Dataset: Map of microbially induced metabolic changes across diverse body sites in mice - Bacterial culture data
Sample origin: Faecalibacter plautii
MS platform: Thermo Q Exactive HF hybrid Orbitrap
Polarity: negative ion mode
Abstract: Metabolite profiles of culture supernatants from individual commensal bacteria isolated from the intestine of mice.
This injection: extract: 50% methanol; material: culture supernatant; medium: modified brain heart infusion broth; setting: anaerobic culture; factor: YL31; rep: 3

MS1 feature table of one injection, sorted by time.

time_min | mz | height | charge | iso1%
6.71 | 120.928 | 1.3e4 | - | -
6.71 | 174.860 | 1.3e4 | - | -
6.71 | 632.524 | 1.3e4 | - | -
6.72 | 594.534 | 3.1e4 | - | -
6.72 | 406.681 | 2.8e4 | - | -
6.72 | 636.518 | 2.7e4 | - | -
6.72 | 92.933 | 2.1e4 | - | -
6.72 | 92.922 | 2.0e4 | - | -
6.72 | 620.544 | 1.8e4 | - | -
6.72 | 94.918 | 1.5e4 | - | -
6.72 | 92.932 | 1.5e4 | - | -
6.72 | 177.912 | 1.4e4 | - | -
6.72 | 209.066 | 1.2e4 | - | -
6.72 | 279.988 | 1.1e4 | - | -
6.73 | 94.907 | 7.3e4 | - | -
6.73 | 352.761 | 5.4e4 | - | -
6.73 | 452.704 | 3.0e4 | - | -
6.73 | 224.026 | 3.0e4 | - | -
6.73 | 299.972 | 3.0e4 | - | -
6.73 | 522.598 | 2.8e4 | - | -
6.73 | 200.047 | 2.2e4 | - | -
6.73 | 164.796 | 2.1e4 | - | -
6.73 | 238.841 | 2.1e4 | - | -
6.73 | 521.184 | 1.9e4 | - | -
6.73 | 553.905 | 1.7e4 | - | -
6.73 | 472.671 | 1.5e4 | - | -
6.73 | 379.036 | 1.4e4 | - | -
6.73 | 524.595 | 1.2e4 | - | -
6.73 | 94.917 | 1.2e4 | - | -
6.73 | 275.087 | 1.2e4 | - | -
6.73 | 96.904 | 1.1e4 | - | -
6.73 | 466.680 | 1.1e4 | - | -
6.73 | 428.690 | 1.1e4 | - | -
6.73 | 217.047 | 1.1e4 | - | -
6.74 | 499.202 | 9.6e4 | - | -
6.74 | 222.029 | 9.2e4 | - | -
6.74 | 160.804 | 7.2e4 | - | -
6.74 | 162.800 | 6.8e4 | - | -
6.74 | 160.880 | 4.8e4 | - | -
6.74 | 162.877 | 4.1e4 | - | -
